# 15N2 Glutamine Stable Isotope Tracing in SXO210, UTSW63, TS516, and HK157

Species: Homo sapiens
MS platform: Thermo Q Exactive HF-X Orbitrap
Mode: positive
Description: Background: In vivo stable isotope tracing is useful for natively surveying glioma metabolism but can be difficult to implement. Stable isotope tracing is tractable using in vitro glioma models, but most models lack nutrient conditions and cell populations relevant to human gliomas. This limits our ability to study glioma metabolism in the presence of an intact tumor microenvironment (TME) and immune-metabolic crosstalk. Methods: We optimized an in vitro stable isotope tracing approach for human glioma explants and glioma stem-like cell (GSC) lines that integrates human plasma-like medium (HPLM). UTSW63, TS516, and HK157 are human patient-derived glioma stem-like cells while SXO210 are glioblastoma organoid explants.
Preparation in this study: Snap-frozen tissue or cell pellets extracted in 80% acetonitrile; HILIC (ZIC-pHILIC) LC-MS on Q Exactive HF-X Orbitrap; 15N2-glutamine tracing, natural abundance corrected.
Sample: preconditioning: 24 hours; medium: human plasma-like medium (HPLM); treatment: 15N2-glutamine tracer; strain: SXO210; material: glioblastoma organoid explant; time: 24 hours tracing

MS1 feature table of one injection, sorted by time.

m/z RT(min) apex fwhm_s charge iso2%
183.023 6.38 3.3e4 5 - -
194.117 6.40 7.9e5 28 1 -
124.087 6.40 7.7e5 22 - -
112.099 6.40 6.7e4 6 - -
165.050 6.41 6.2e5 22 - -
181.023 6.41 4.0e4 8 - -
218.174 6.45 6.2e4 11 - -
156.113 6.47 3.5e4 15 - -
73.076 6.49 8.2e4 21 - -
234.132 6.49 3.2e4 7 - -
234.917 6.51 3.0e4 19 - -
182.031 6.53 1.8e5 54 - -
193.118 6.53 6.2e4 12 - -
202.969 6.53 3.7e4 8 - -
217.104 6.53 3.1e4 5 - -
353.115 6.55 1.6e5 8 1 -
184.144 6.55 3.2e4 21 - -
430.087 6.57 4.6e4 32 - -
212.099 6.57 4.1e4 28 - -
181.032 6.59 6.2e4 13 - -
71.061 6.61 6.7e4 7 - -
165.050 6.63 6.2e5 21 - -
147.076 6.63 5.7e4 15 - -
234.169 6.63 4.2e4 12 - -
140.002 6.65 6.0e5 44 - -
72.081 6.65 1.8e5 12 - -
72.081 6.65 5.5e4 12 - -
116.073 6.65 4.0e4 7 - -
70.065 6.67 1.2e5 9 - -
230.185 6.71 4.1e4 12 - -
95.060 6.73 8.5e5 14 - -
181.033 6.73 4.4e4 8 - -
118.089 6.73 3.8e4 5 - -
212.102 6.73 3.1e4 11 - -
164.091 6.79 1.6e5 11 - -
239.105 6.81 5.3e5 8 1 -
372.102 6.81 3.2e4 6 - -
261.087 6.83 7.4e4 8 - -
141.065 6.83 5.6e4 17 - -
166.107 6.83 4.1e4 33 - -
178.107 6.91 1.1e5 11 - -
176.875 6.91 4.2e4 14 - -
223.058 6.91 4.0e4 8 - -
201.123 6.91 3.8e4 4 - -
157.169 6.91 3.1e4 7 - -
120.102 6.93 4.7e5 8 - -
75.100 6.93 2.1e5 7 - -
163.968 6.93 5.6e4 8 - -
74.084 6.93 5.3e4 4 - -
165.965 6.93 3.5e4 4 - -
102.066 6.93 3.2e4 9 - -
160.901 6.97 7.7e5 24 - -
222.004 6.97 5.1e5 12 - -
199.038 6.97 4.8e5 26 - -
104.992 6.97 4.4e5 19 - -
278.954 6.97 2.4e5 13 - -
102.034 6.97 1.4e5 7 - -
158.012 6.97 1.3e5 13 - -
234.917 6.97 1.0e5 19 - -
111.039 6.97 1.0e5 8 - -
98.975 6.97 8.3e4 22 - -
139.017 6.97 7.8e4 33 - -
163.968 6.97 7.3e4 15 - -
338.965 6.97 7.3e4 4 - -
110.060 6.97 6.5e4 7 - -
88.087 6.97 4.2e4 7 - -
97.076 6.99 6.9e5 13 - -
105.042 6.99 5.5e5 7 - -
262.980 6.99 4.3e5 10 - -
208.990 6.99 4.0e5 19 - -
154.004 6.99 3.6e5 6 - -
199.000 6.99 2.8e5 20 - -
162.658 6.99 1.9e5 8 - -
241.048 6.99 1.9e5 5 - -
161.570 6.99 1.8e5 8 - -
164.558 6.99 1.7e5 7 - -
159.720 6.99 1.6e5 7 - -
184.919 6.99 1.5e5 8 - -
176.139 6.99 1.4e5 6 - -
185.021 6.99 1.4e5 14 - -
130.108 6.99 1.4e5 31 - -
71.060 6.99 1.3e5 21 - -
304.298 6.99 1.3e5 13 - -
196.003 6.99 1.2e5 7 - -
195.031 6.99 1.2e5 12 - -
164.128 6.99 1.2e5 10 - -
206.077 6.99 1.1e5 13 - -
332.330 6.99 1.1e5 7 - -
302.915 6.99 1.0e5 5 - -
70.065 6.99 9.8e4 6 - -
316.079 6.99 9.7e4 8 - -
318.946 6.99 9.6e4 13 - -
85.076 6.99 8.1e4 28 - -
157.133 6.99 7.9e4 6 - -
332.044 6.99 7.0e4 7 - -
167.081 6.99 7.0e4 5 - -
81.988 6.99 6.3e4 7 - -
120.966 6.99 6.0e4 15 - -
87.091 6.99 5.7e4 6 - -
184.094 6.99 5.6e4 5 - -
426.986 6.99 5.1e4 5 - -
237.978 6.99 4.1e4 5 - -
102.091 7.01 7.0e5 8 - -
103.039 7.01 3.6e5 7 - -
200.022 7.01 1.2e5 12 - -
112.978 7.01 9.4e4 5 - -
344.982 7.01 6.0e4 14 - -
209.040 7.01 5.7e4 6 - -
162.074 7.03 5.4e5 9 - -
162.097 7.03 2.0e5 8 - -
155.154 7.03 1.6e5 7 - -
250.891 7.03 1.4e5 8 - -
147.117 7.03 1.2e5 9 - -
162.095 7.03 1.1e5 9 - -
206.077 7.03 1.1e5 15 - -
168.945 7.03 9.1e4 10 - -
155.081 7.03 8.0e4 34 - -
342.908 7.03 6.7e4 8 - -
136.940 7.03 6.4e4 9 - -
354.283 7.03 6.4e4 10 - -
180.983 7.03 6.1e4 9 - -
166.053 7.03 5.7e4 8 - -
130.086 7.03 5.3e4 6 - -
294.928 7.03 4.8e4 10 - -
141.005 7.03 4.5e4 9 - -
199.107 7.03 4.3e4 14 - -
81.070 7.03 3.5e4 7 - -
225.249 7.04 1.9e5 3 - -
266.864 7.04 8.9e4 31 - -
146.117 7.04 6.3e4 6 - -
247.003 7.04 6.3e4 20 - -
115.086 7.04 5.9e4 12 - -
144.101 7.04 5.3e4 9 - -
104.087 7.06 6.1e5 5 - -
104.105 7.06 5.7e5 5 - -
182.080 7.06 3.9e5 10 - -
104.115 7.06 3.4e5 7 - -
225.250 7.06 3.0e5 19 - -
121.039 7.06 2.2e5 5 - -
200.996 7.06 1.4e5 10 - -
105.363 7.06 1.3e5 17 - -
102.873 7.06 1.2e5 13 - -
300.470 7.06 9.8e4 23 - -
146.925 7.06 7.6e4 14 - -
306.857 7.06 7.0e4 19 - -
138.066 7.06 7.0e4 8 - -
476.304 7.06 6.4e4 9 - -
248.169 7.06 6.3e4 38 - -
206.066 7.06 5.9e4 9 - -
210.997 7.06 5.1e4 10 - -
286.941 7.06 4.7e4 19 - -
342.853 7.06 4.4e4 10 - -
93.045 7.08 7.7e4 8 - -
104.098 7.10 1.8e5 9 - -
98.071 7.10 4.9e4 30 - -
97.039 7.12 1.6e5 8 - -
403.179 7.12 1.0e5 15 - -
136.075 7.12 9.9e4 10 - -
200.893 7.12 8.3e4 27 - -
78.956 7.14 4.3e5 16 - -
225.042 7.14 8.9e4 30 - -
183.061 7.14 6.0e4 27 - -
81.988 7.14 4.5e4 5 - -
148.113 7.16 6.3e5 7 - -
213.097 7.16 2.8e5 13 - -
103.827 7.16 1.2e5 10 - -
86.071 7.16 1.1e5 13 - -
270.147 7.16 8.7e4 16 - -
142.097 7.16 8.3e4 15 - -
145.985 7.16 7.7e4 29 - -
126.054 7.16 7.3e4 16 - -
158.081 7.16 5.0e4 27 - -
235.080 7.16 5.0e4 14 - -
165.050 7.18 6.0e5 13 - -
276.143 7.18 2.1e5 8 - -
149.128 7.18 1.7e5 8 - -
215.175 7.18 1.2e5 7 - -
162.899 7.18 1.1e5 13 - -
104.387 7.18 9.5e4 10 - -
176.875 7.18 9.5e4 8 - -
144.065 7.18 7.4e4 14 - -
377.228 7.18 6.7e4 23 - -
388.253 7.18 6.2e4 22 - -
159.076 7.18 5.8e4 13 - -
321.913 7.18 4.4e4 10 - -
104.087 7.20 8.0e5 7 - -
247.166 7.20 3.6e5 44 - -
104.113 7.20 3.3e5 9 - -
166.097 7.20 1.4e5 8 - -
590.424 7.20 6.7e4 27 - -
110.071 7.20 6.2e4 13 - -
104.103 7.22 4.5e5 6 - -
104.101 7.22 2.1e5 18 - -
94.929 7.22 1.8e5 35 - -
279.092 7.22 1.8e5 8 - -
213.159 7.22 1.3e5 18 - -
100.075 7.22 8.8e4 37 - -
452.320 7.22 6.2e4 16 - -
139.086 7.22 5.9e4 25 - -
104.104 7.24 7.2e5 16 - -
